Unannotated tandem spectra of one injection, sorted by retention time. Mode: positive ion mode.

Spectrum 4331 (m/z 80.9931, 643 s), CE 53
m/z  abundance
53.0391  3
53.9979  36
54.0343  100

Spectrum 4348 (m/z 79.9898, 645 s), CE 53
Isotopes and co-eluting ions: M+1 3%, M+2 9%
m/z  abundance
59.6282  94
64.3888  100
65.2120  86
74.9609  94

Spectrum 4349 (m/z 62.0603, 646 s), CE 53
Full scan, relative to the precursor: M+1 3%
m/z  abundance
62.0604  100

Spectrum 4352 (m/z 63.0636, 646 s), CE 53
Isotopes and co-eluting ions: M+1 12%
m/z  abundance
57.7287  4
63.0637  100

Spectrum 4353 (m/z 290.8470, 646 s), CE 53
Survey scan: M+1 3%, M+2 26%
m/z  abundance
122.9246  100
206.8860  28

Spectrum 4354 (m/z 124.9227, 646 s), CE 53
m/z  abundance
80.0122  58
91.9995  66
92.0046  100

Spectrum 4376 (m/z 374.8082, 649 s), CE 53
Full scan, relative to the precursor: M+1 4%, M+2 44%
m/z  abundance
58.0806  2
83.0479  3
92.0051  4
102.8905  3
122.9247  73
175.2284  3
206.8862  100
263.9271  3
290.8471  35

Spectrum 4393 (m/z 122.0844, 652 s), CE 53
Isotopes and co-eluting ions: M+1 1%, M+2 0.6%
m/z  abundance
75.0757  100
105.0700  4
122.0846  18

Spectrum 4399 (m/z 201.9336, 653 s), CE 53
m/z  abundance
66.5876  6
89.2151  6
92.0029  29
117.3052  7
122.7262  8
127.5912  8
131.4900  7
201.9340  100

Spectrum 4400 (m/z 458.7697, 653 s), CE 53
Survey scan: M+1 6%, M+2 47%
m/z  abundance
75.0520  2
83.0357  2
122.9246  95
136.8479  2
206.8860  60
254.8112  3
290.8472  100

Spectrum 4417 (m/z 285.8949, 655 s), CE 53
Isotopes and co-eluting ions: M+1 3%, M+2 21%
m/z  abundance
201.9340  100

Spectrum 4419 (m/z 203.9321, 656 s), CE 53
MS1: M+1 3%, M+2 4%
m/z  abundance
50.9094  3
62.0275  4
80.9863  4
85.0285  6
92.0015  13
203.9315  100

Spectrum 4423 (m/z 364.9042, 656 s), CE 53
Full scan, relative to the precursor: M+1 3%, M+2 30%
m/z  abundance
201.9340  100
364.9044  26

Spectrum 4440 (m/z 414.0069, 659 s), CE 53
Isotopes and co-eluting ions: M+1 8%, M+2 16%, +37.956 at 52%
m/z  abundance
70.0653  7
71.0685  3
163.9780  100
288.9924  10

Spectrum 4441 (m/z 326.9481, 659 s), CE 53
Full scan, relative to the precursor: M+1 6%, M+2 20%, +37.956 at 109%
m/z  abundance
92.0052  4
201.9340  100

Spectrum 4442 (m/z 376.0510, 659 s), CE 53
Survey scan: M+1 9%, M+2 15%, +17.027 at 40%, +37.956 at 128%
m/z  abundance
72.0809  5
108.0115  12
126.0221  100
251.0367  36

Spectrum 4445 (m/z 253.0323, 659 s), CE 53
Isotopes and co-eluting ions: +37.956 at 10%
m/z  abundance
92.0016  4
108.0114  15
110.0073  12
126.0221  100
128.0179  90
128.0265  11

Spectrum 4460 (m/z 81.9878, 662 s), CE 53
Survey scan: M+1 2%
m/z  abundance
54.0343  57
55.0375  100
63.9309  34
68.0030  30

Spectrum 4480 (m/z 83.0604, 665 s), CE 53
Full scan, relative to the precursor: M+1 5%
m/z  abundance
83.0605  100

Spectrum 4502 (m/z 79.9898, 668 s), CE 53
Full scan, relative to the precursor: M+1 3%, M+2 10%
m/z  abundance
57.6758  93
63.4517  100

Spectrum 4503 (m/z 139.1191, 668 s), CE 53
m/z  abundance
61.0647  2
74.0868  10
92.1103  100

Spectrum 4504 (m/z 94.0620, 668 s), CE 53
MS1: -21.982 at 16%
m/z  abundance
52.0187  28
55.9099  15
74.9609  15
86.0439  17
94.0619  100

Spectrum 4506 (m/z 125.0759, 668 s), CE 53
m/z  abundance
60.0569  90
78.0672  100
89.0548  4
107.0656  27
125.0759  5

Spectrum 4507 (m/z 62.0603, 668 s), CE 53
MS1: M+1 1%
m/z  abundance
55.8374  1
62.0603  100

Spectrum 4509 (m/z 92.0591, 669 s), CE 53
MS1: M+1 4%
m/z  abundance
52.0187  53
55.9132  46
74.0872  65
92.0596  100

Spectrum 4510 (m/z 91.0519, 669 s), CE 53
m/z  abundance
50.0156  8
71.0687  10
73.0842  100
91.0523  18

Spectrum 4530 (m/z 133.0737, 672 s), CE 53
m/z  abundance
87.0555  2
87.0998  9
88.0587  4
90.0551  53
91.0583  100
92.0593  6
115.0700  3
116.0539  2

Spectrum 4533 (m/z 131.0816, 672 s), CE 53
m/z  abundance
90.0551  100

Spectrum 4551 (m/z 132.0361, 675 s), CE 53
m/z  abundance
87.0554  5
90.0551  100
114.0663  3

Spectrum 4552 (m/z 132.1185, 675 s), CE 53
m/z  abundance
87.0554  5
90.0550  100
114.0663  3

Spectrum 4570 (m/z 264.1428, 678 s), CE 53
m/z  abundance
90.0551  47
91.0583  20
98.9844  3
132.0769  100
133.0810  74

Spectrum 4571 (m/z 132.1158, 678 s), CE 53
m/z  abundance
87.0554  5
90.0551  100
114.0663  3

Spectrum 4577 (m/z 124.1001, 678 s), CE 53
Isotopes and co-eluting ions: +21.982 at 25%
m/z  abundance
59.0680  39
61.0647  7
75.0758  2
77.0913  100

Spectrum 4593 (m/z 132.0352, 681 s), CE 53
m/z  abundance
86.0965  5
87.0554  5
90.0551  100
114.0663  3

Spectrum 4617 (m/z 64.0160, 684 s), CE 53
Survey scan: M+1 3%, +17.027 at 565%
m/z  abundance
52.6314  36
52.9946  39
64.0184  100

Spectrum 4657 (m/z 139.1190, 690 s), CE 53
m/z  abundance
61.0647  2
74.0867  10
81.0338  2
90.8743  2
92.0048  2
92.1103  100
94.0652  2
95.1081  2
118.0032  2
121.0395  2
122.0607  5

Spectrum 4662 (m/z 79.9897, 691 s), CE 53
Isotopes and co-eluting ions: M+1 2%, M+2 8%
m/z  abundance
53.0220  93
71.6060  100

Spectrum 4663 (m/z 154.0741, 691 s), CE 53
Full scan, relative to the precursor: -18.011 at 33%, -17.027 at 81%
m/z  abundance
60.0569  22
89.0549  100
107.0655  22
136.0484  2
136.0638  17
137.0462  5
154.0743  6

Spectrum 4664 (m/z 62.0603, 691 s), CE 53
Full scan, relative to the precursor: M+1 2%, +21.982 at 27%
m/z  abundance
62.0603  100

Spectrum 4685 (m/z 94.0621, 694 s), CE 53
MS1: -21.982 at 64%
m/z  abundance
50.9348  30
52.0185  100
92.0040  44

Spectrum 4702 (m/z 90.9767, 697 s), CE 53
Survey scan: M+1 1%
m/z  abundance
56.3530  13
61.4531  16
62.4536  15
72.6516  15
73.0842  100

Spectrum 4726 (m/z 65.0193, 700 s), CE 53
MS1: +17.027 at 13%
m/z  abundance
50.2106  100
55.3303  95

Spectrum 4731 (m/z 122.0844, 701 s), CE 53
m/z  abundance
75.0757  100
81.0448  3
105.0701  11
122.0847  18

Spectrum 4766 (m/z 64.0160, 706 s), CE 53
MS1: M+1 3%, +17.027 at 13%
m/z  abundance
53.4156  100
53.9703  89
56.2426  89

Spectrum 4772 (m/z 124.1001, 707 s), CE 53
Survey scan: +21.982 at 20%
m/z  abundance
59.0680  32
61.0648  5
77.0914  100
81.0529  4

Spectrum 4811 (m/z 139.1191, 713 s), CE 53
m/z  abundance
61.0648  3
74.0868  12
92.1104  100
122.0603  4

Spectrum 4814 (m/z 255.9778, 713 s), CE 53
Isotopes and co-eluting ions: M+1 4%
m/z  abundance
120.0033  100
187.9908  2

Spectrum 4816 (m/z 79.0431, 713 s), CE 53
m/z  abundance
52.0186  100
58.7336  7
61.0630  6
64.2041  6
66.5877  6
79.0423  12

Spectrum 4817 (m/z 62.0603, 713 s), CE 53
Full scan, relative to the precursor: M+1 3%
m/z  abundance
52.9146  4
62.0604  100

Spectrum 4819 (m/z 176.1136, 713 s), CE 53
m/z  abundance
70.0764  3
92.0028  4
98.0776  6
100.0932  5
101.0694  11
111.0811  45
129.1048  100

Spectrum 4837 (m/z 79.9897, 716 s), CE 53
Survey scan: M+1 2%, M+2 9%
m/z  abundance
53.0222  81
58.2467  77
60.2554  82
63.3338  100
64.2805  92
70.1710  80

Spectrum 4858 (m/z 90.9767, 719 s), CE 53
m/z  abundance
63.4976  5
71.0685  9
71.6943  6
73.0843  100

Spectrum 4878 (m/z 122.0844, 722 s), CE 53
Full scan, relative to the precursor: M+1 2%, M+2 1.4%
m/z  abundance
75.0757  100
79.0543  2
95.0493  2
105.0700  19
122.0846  16

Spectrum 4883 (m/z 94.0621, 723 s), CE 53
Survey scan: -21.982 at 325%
m/z  abundance
52.0186  100
55.0535  36
94.0617  40

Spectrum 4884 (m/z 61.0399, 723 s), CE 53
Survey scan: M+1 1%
m/z  abundance
54.7777  4
55.5332  3
61.0400  100

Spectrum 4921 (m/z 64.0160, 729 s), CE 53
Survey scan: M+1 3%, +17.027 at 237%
m/z  abundance
64.0183  100

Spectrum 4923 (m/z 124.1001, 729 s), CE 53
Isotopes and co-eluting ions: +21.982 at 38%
m/z  abundance
59.0680  32
61.0647  7
77.0914  100
81.0530  4
83.0606  3
92.0023  3

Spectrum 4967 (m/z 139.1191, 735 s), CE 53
m/z  abundance
51.9900  2
56.0533  3
74.0866  12
77.0275  7
92.0461  5
92.1103  100
94.0652  4
121.0399  6
122.0606  6
122.0685  3

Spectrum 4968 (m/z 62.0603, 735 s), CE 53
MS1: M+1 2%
m/z  abundance
54.2541  4
62.0603  100

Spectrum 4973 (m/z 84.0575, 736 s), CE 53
m/z  abundance
56.0497  100
84.0559  75

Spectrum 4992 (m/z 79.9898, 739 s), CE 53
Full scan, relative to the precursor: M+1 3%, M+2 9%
m/z  abundance
58.8755  88
66.2973  91
66.3073  100
68.6297  93
77.1339  98

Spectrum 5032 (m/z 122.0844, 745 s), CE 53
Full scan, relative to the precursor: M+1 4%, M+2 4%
m/z  abundance
75.0757  100
79.0542  4
95.0494  3
103.0546  3
105.0700  35
122.0846  20

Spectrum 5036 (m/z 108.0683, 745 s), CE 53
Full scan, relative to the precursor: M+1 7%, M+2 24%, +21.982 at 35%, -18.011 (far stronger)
m/z  abundance
63.0000  100
65.2304  37
99.2235  39

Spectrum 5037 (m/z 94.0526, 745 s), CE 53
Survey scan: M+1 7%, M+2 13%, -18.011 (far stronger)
m/z  abundance
52.0186  100
67.0419  47
72.9198  59
92.0015  51

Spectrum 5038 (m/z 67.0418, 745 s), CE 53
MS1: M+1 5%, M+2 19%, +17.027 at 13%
m/z  abundance
51.7295  52
53.7431  54
65.0618  52
67.0417  100

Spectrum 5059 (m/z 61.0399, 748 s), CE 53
m/z  abundance
52.2746  5
57.4718  5
61.0400  100

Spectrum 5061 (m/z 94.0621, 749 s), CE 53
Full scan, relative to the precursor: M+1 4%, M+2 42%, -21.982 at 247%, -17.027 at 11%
m/z  abundance
52.0185  100
59.0376  42
70.9322  33
94.0655  39

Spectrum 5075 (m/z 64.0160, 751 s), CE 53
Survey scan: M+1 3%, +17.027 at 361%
m/z  abundance
55.9227  45
64.0184  100

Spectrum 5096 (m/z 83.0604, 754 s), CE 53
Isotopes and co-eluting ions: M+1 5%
m/z  abundance
68.7995  35
83.0605  100

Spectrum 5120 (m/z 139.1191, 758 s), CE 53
m/z  abundance
55.9555  3
74.0866  8
81.0337  4
92.1104  100
121.0398  5
122.0600  4

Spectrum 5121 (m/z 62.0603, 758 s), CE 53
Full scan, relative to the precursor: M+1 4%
m/z  abundance
54.0585  3
62.0604  100

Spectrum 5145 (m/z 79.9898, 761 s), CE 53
m/z  abundance
80.0369  81
80.0499  100

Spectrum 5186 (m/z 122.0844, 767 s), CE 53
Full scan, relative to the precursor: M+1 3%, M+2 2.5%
m/z  abundance
58.9954  2
75.0757  100
79.0543  4
95.0493  3
103.0543  3
105.0700  27
122.0848  18

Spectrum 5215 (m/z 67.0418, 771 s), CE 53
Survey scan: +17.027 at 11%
m/z  abundance
66.0340  52
67.0293  100
67.0374  14

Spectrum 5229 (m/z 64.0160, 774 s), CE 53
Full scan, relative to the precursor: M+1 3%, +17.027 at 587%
m/z  abundance
50.2527  40
53.9092  40
64.0184  100

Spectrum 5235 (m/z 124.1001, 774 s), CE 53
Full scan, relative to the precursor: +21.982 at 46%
m/z  abundance
59.0680  39
61.0644  4
67.0346  3
75.0755  4
77.0913  100
81.8983  4
92.0043  6

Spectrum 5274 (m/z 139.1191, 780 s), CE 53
m/z  abundance
74.0867  9
92.1103  100
121.0398  6
122.0686  3

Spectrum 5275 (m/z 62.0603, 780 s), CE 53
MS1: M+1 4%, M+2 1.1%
m/z  abundance
52.7447  3
53.6916  3
62.0603  100

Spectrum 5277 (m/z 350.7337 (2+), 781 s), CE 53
m/z  abundance
55.0545  10
60.0812  14
72.0809  59
84.0446  21
84.0810  24
86.0965  100
130.0863  12
143.1188  7
185.1649  33
213.1601  22
350.7337  23
359.2650  9
488.3085  40
587.3728  6

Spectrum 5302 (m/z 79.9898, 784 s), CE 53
m/z  abundance
53.0028  86
56.2488  92
65.3656  84
65.4368  90
72.2164  100

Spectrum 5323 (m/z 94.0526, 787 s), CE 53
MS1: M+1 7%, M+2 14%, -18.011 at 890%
m/z  abundance
51.5311  94
52.0185  100

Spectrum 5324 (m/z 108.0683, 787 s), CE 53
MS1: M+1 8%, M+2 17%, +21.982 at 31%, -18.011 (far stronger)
m/z  abundance
62.9998  100
66.0341  29
74.0870  26

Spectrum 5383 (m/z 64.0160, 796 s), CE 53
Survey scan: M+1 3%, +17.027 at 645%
m/z  abundance
54.5485  33
64.0184  100

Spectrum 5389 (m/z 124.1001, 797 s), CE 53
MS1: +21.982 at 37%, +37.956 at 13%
m/z  abundance
59.0680  32
61.0647  4
77.0913  100

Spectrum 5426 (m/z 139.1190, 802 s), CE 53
m/z  abundance
61.0648  2
74.0867  11
92.1103  100
122.0679  3
139.1208  3

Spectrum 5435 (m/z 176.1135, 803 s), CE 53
m/z  abundance
85.0745  6
96.0761  3
98.0780  6
100.0932  5
101.0693  9
111.0812  35
129.1048  100
176.1109  5

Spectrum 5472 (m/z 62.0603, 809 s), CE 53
m/z  abundance
50.8113  3
59.3200  3
62.0603  100

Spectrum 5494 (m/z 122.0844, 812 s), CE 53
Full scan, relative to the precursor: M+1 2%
m/z  abundance
75.0757  100
105.0700  11
122.0846  18

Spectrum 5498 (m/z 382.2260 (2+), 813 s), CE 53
m/z  abundance
56.0498  8
70.0653  46
83.0604  12
84.0809  74
86.0599  4
86.0965  4
92.0046  11
93.0449  6
110.0714  45
129.1025  31
156.0770  28
169.1337  9
186.1237  5
382.2268  100

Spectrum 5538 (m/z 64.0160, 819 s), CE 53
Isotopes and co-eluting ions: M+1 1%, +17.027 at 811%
m/z  abundance
61.5865  78
64.0184  100

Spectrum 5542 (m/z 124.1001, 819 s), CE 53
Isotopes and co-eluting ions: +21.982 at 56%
m/z  abundance
59.0680  30
61.0648  3
75.0758  2
77.0913  100
81.0533  5
83.0212  2
86.0276  2
92.0025  2
96.0808  2

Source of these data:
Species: Mus musculus
Instrument: Thermo Q Exactive Orbitrap
Study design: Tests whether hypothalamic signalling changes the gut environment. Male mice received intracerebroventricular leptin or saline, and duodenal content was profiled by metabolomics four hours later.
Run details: treatment: vehicle (saline); time: 4 h after injection; material: duodenum intestinal content; treatment group: Vehicle; chromatography: HILIC; Merck SeQuant ZIC-HILIC (150 x 2.1 mm, 5 µm)
Title: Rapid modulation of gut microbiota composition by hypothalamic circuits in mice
